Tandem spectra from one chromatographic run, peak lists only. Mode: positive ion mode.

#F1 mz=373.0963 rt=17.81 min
# m/e, Rel. Int.
103.078, 3
129.047, 3
139.110, 3
149.044, 4
228.140, 3
268.996, 12
270.973, 7
283.048, 8
283.262, 67
284.265, 20
285.009, 25
286.008, 14
287.005, 100
301.058, 12
308.912, 3
357.067, 17
362.024, 3

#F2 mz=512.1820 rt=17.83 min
# m/e, Rel. Int.
149.005, 5
150.963, 5
184.102, 8
225.072, 9
227.030, 5
298.977, 8
300.050, 4
301.074, 8
373.077, 15
374.128, 7
375.075, 28
448.087, 6
449.151, 70
455.213, 15
456.127, 26
465.258, 4
466.313, 31
467.117, 100
467.999, 5
493.394, 22
494.457, 17
495.457, 8

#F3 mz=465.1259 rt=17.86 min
# m/e, Rel. Int.
113.071, 17
212.954, 18
237.069, 9
259.082, 81
307.139, 9
308.245, 9
377.306, 8
387.311, 27
391.395, 9
402.297, 14
404.412, 8
407.479, 11
409.210, 50
419.379, 26
420.331, 53
421.408, 10
422.220, 7
429.416, 12
433.301, 31
446.368, 39
447.394, 100
448.176, 54

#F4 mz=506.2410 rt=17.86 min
# m/e, Rel. Int.
95.085, 4
100.112, 4
104.107, 5
109.101, 2
110.060, 2
123.080, 3
124.999, 3
155.010, 4
163.015, 3
265.246, 2
365.303, 100
446.273, 13
447.281, 3

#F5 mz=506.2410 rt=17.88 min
# m/e, Rel. Int.
265.153, 2
365.259, 100
365.926, 5
419.316, 6
433.232, 5
443.311, 6
445.402, 4
446.369, 10
447.276, 4
461.388, 14
487.710, 4
488.338, 16
489.252, 68
490.191, 3

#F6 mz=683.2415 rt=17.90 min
# m/e, Rel. Int.
194.941, 100
498.413, 10
563.688, 2
585.440, 3
623.507, 2
624.497, 2
625.418, 4
627.156, 5
637.802, 3
638.558, 3
639.473, 6
649.960, 4
651.519, 2
664.612, 5
665.484, 11

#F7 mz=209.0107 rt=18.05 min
# m/e, Rel. Int.
93.070, 52
95.085, 96
97.005, 41
107.086, 77
113.059, 47
121.100, 100
126.074, 41
130.947, 78
135.081, 39
135.116, 88
148.957, 40
149.095, 61
149.132, 80
153.128, 50
163.111, 49
163.147, 45
164.107, 46
167.107, 51
173.131, 39
191.106, 55
191.142, 64
191.179, 88

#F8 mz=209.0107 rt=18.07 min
# m/e, Rel. Int.
111.141, 3
113.010, 3
121.087, 6
123.102, 8
125.022, 4
135.105, 2
145.185, 6
146.929, 3
149.084, 25
151.066, 17
152.103, 6
156.867, 2
163.159, 8
165.095, 5
167.186, 3
168.124, 6
173.073, 4
173.800, 2
181.130, 9
191.147, 100
192.094, 3
193.061, 35

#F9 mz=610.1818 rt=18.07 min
# m/e, Rel. Int.
149.044, 15
167.055, 3
184.072, 7
221.083, 29
225.041, 2
239.094, 13
266.998, 4
281.050, 15
285.008, 32
299.060, 19
344.975, 4
355.068, 100
400.983, 11
415.035, 9
418.993, 6
425.326, 2

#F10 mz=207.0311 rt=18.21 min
# m/e, Rel. Int.
109.125, 12
125.053, 20
133.078, 13
134.020, 4
137.117, 24
147.078, 15
149.065, 15
151.029, 7
157.008, 10
161.078, 8
161.880, 10
163.133, 9
165.074, 24
166.055, 16
188.115, 23
189.070, 100
189.808, 6
192.923, 82
193.913, 21
194.986, 13
202.008, 9
204.124, 13

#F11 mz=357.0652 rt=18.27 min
# m/e, Rel. Int.
266.997, 3
267.997, 2
268.995, 12
270.974, 4
285.008, 24
286.009, 15
287.005, 86
341.033, 4
357.066, 100

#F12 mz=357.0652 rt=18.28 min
# m/e, Rel. Int.
113.109, 5
115.066, 12
133.075, 8
227.136, 4
245.228, 19
267.037, 23
267.997, 19
269.009, 100
270.086, 4
271.046, 3
285.186, 2
286.307, 2
287.044, 6
289.280, 2
297.130, 6
311.219, 5
312.216, 11
313.134, 2
321.249, 3
338.750, 7
339.396, 9
341.142, 15

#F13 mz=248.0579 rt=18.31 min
# m/e, Rel. Int.
140.995, 13
143.010, 9
145.026, 7
160.017, 13
160.037, 13
161.037, 5
169.026, 24
171.042, 22
173.012, 5
188.048, 12
202.018, 6
203.011, 37
204.034, 6
204.099, 11
205.027, 85
206.078, 11
207.032, 9
223.026, 76
225.042, 100
229.001, 9
238.967, 31
248.060, 8

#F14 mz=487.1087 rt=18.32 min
# m/e, Rel. Int.
151.051, 2
217.098, 21
235.108, 64
281.069, 43
431.171, 2
487.108, 100

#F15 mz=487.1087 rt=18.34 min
# m/e, Rel. Int.
217.053, 5
235.059, 56
281.017, 100
281.731, 2
431.233, 18
441.362, 6
442.315, 2
468.451, 3
469.365, 4

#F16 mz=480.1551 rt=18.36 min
# m/e, Rel. Int.
104.093, 12
180.988, 7
184.161, 3
240.082, 13
273.079, 4
339.294, 35
417.431, 3
435.409, 4
461.342, 3
462.380, 100
463.351, 3

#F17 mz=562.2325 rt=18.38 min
# m/e, Rel. Int.
184.144, 11
236.881, 11
313.347, 12
365.387, 13
390.378, 25
421.328, 43
457.159, 15
458.262, 13
461.280, 25
463.200, 14
464.521, 16
488.304, 22
489.268, 24
499.293, 30
502.158, 42
503.231, 16
504.336, 85
517.431, 37
526.542, 12
543.583, 16
544.363, 100
545.428, 29

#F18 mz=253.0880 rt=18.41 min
# m/e, Rel. Int.
109.144, 4
121.148, 4
129.065, 2
139.152, 4
147.123, 4
163.151, 2
165.190, 2
169.012, 2
175.148, 3
177.064, 4
179.211, 4
193.114, 10
194.183, 4
195.075, 30
196.111, 2
197.165, 13
207.237, 19
209.151, 3
210.996, 58
218.255, 3
235.274, 100
236.225, 5

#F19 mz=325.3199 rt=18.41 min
# m/e, Rel. Int.
109.101, 32
307.259, 40
309.960, 48
325.324, 100

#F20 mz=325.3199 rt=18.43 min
# m/e, Rel. Int.
111.085, 4
123.133, 11
137.111, 3
195.189, 3
211.193, 4
217.221, 3
219.117, 4
249.206, 3
251.222, 7
265.249, 7
267.204, 13
268.285, 4
269.232, 7
279.254, 13
280.199, 19
284.069, 5
289.262, 16
292.274, 3
293.309, 5
297.252, 10
307.240, 100
308.250, 12

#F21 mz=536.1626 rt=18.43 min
# m/e, Rel. Int.
99.044, 6
129.054, 3
147.065, 5
149.044, 68
167.055, 15
173.080, 28
184.072, 25
221.083, 11
223.062, 8
225.042, 8
239.094, 7
266.283, 6
281.050, 74
283.030, 3
299.060, 100
326.964, 9
341.016, 9
344.975, 35
359.027, 13
364.259, 3
415.035, 15
417.855, 3

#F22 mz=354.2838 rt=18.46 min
# m/e, Rel. Int.
103.060, 100
175.073, 78
267.002, 20
284.979, 3
309.296, 5
319.295, 3
336.330, 14
337.222, 40

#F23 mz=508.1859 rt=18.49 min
# m/e, Rel. Int.
148.967, 13
166.903, 9
223.009, 18
241.008, 2
281.120, 2
297.041, 25
367.372, 2
371.042, 51
421.386, 2
445.106, 89
460.923, 3
462.430, 21
463.094, 100
489.435, 3
490.444, 4

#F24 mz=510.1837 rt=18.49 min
# m/e, Rel. Int.
104.107, 62
184.072, 100
258.108, 3
327.289, 3
492.343, 14

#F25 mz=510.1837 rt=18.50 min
# m/e, Rel. Int.
149.055, 3
167.044, 2
184.037, 21
223.160, 3
225.080, 2
297.023, 2
299.136, 4
371.048, 3
372.147, 2
373.090, 11
447.144, 29
465.038, 41
491.379, 3
492.369, 100
493.252, 4

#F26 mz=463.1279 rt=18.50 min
# m/e, Rel. Int.
161.035, 10
163.051, 19
165.066, 3
177.067, 11
179.046, 9
193.061, 48
197.056, 4
211.072, 7
243.017, 4
257.032, 100
297.124, 2
419.243, 3
431.172, 2

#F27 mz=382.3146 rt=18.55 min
# m/e, Rel. Int.
103.050, 100
153.081, 2
175.061, 58
176.020, 2
221.280, 2
240.213, 2
278.056, 2
293.902, 3
301.225, 2
305.229, 3
318.382, 2
322.196, 12
323.232, 4
324.171, 5
325.231, 3
336.373, 6
337.341, 34
341.065, 3
346.221, 3
347.298, 2
364.393, 41
365.348, 15

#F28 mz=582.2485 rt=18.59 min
# m/e, Rel. Int.
244.996, 6
321.028, 15
377.090, 65
433.152, 100
481.128, 2
537.191, 2

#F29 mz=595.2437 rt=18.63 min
# m/e, Rel. Int.
184.140, 61
365.429, 18
377.393, 31
454.404, 36
468.444, 15
477.296, 16
479.725, 17
495.276, 19
496.433, 26
497.326, 27
519.235, 20
533.298, 17
534.341, 31
535.411, 50
537.425, 28
538.283, 16
550.450, 28
551.548, 30
559.230, 26
576.586, 76
577.513, 100
578.406, 24

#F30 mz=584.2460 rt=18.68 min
# m/e, Rel. Int.
147.020, 11
147.116, 4
165.030, 5
241.062, 3
244.996, 33
321.027, 46
322.031, 2
323.032, 3
377.090, 74
378.093, 6
379.096, 7
433.152, 100
434.155, 5
435.158, 11

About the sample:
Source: Mus musculus
MS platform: LTQ Orbitrap Velos Pro
Time: 2 days
Method: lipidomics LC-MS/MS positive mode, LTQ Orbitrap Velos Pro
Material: lung
Project: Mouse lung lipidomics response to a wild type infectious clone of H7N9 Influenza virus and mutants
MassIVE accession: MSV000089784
